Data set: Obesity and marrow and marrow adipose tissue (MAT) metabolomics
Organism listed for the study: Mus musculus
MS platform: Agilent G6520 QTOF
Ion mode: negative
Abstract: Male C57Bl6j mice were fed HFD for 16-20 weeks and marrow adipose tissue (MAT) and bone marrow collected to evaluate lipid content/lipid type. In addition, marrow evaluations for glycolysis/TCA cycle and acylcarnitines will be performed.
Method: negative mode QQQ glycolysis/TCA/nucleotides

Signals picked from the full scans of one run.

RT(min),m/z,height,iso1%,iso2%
27.06,415.183,9.0e2,-,-
27.08,299.824,1.1e3,-,-
27.08,544.306,1.1e3,-,-
27.08,519.282,9.9e2,-,-
27.08,450.314,9.2e2,-,-
27.10,408.286,1.6e3,-,-
27.10,485.272,1.3e3,-,-
27.10,195.813,1.2e3,-,-
27.10,219.850,1.1e3,-,-
27.10,458.228,1.0e3,-,-
27.10,639.325,8.1e2,65,-
27.11,545.302,1.2e3,-,-
27.11,713.350,7.5e2,-,-
27.11,374.148,7.5e2,-,-
27.13,297.826,1.4e3,-,-
27.13,617.352,1.3e3,-,-
27.13,729.366,1.2e3,-,-
27.13,643.360,7.8e2,-,-
27.13,682.354,7.8e2,-,-
27.15,471.264,1.3e3,-,-
27.15,208.074,1.3e3,-,-
27.15,581.365,1.3e3,-,-
27.15,358.160,8.9e2,-,-
27.15,403.189,8.7e2,-,-
27.15,791.376,8.7e2,-,-
27.15,330.087,7.9e2,-,-
27.16,364.241,8.5e2,-,-
27.18,253.020,1.6e3,-,-
27.18,519.288,1.1e3,-,-
27.18,419.277,1.1e3,-,-
27.18,753.386,1.1e3,-,-
27.18,579.335,1.0e3,-,-
27.18,506.298,8.5e2,-,-
27.18,558.327,8.4e2,-,-
27.20,697.355,1.6e3,-,-
27.20,477.274,1.6e3,-,-
27.20,432.270,1.3e3,-,-
27.20,177.044,1.1e3,-,-
27.20,655.345,7.5e2,-,-
27.21,418.236,1.5e3,-,-
27.21,665.341,1.3e3,-,-
27.21,661.376,1.2e3,-,-
27.23,474.263,1.5e3,-,-
27.23,276.937,1.4e3,-,-
27.23,636.362,1.1e3,-,-
27.23,618.350,8.8e2,-,-
27.23,488.967,8.6e2,-,-
27.23,518.295,8.3e2,-,-
27.23,329.932,7.5e2,-,-
27.25,389.124,1.4e3,-,-
27.25,332.140,1.0e3,-,-
27.25,309.175,7.6e2,-,-
27.26,403.001,1.6e3,-,-
27.26,459.309,1.4e3,-,-
27.26,435.289,1.4e3,-,-
27.26,344.984,7.4e2,-,-
27.28,331.106,1.6e3,-,-
27.28,270.901,1.0e3,-,-
27.28,174.058,8.2e2,-,-
27.30,605.348,1.1e3,-,-
27.30,592.333,7.5e2,-,-
27.30,380.907,7.4e2,-,-
27.31,474.260,1.1e3,-,-
27.31,674.351,7.9e2,-,-
27.33,674.356,1.0e3,-,-
27.35,464.275,1.4e3,-,-
27.35,664.342,1.1e3,-,-
27.35,638.331,9.1e2,-,-
27.35,528.299,8.4e2,-,-
27.35,364.243,7.4e2,-,-
27.36,438.969,9.5e2,-,-
27.36,195.812,9.3e2,-,-
27.36,199.172,8.7e2,-,-
27.38,519.278,9.6e2,-,-
27.38,272.889,8.8e2,-,-
27.38,546.310,8.2e2,-,-
27.38,541.284,7.8e2,-,-
27.38,285.107,7.4e2,-,-
27.40,494.974,1.3e3,-,-
27.40,221.846,9.8e2,-,-
27.40,541.289,7.7e2,-,-
27.41,235.927,9.6e2,-,-
27.41,365.230,9.1e2,-,-
27.43,321.207,1.0e3,-,-
27.43,450.312,9.5e2,-,-
27.43,545.294,9.0e2,-,-
27.45,419.015,1.4e3,-,-
27.45,275.109,1.1e3,-,-
27.45,269.250,1.0e3,-,-
27.45,581.358,9.0e2,-,-
27.46,288.070,1.3e3,-,-
27.46,415.185,1.1e3,-,-
27.46,419.279,1.1e3,-,-
27.46,348.882,9.5e2,-,-
27.46,431.181,9.1e2,-,-
27.46,643.366,8.1e2,53,-
27.46,307.195,7.8e2,-,-
27.48,136.893,1.2e3,-,-
27.48,276.056,1.1e3,-,-
27.48,765.351,8.9e2,-,-
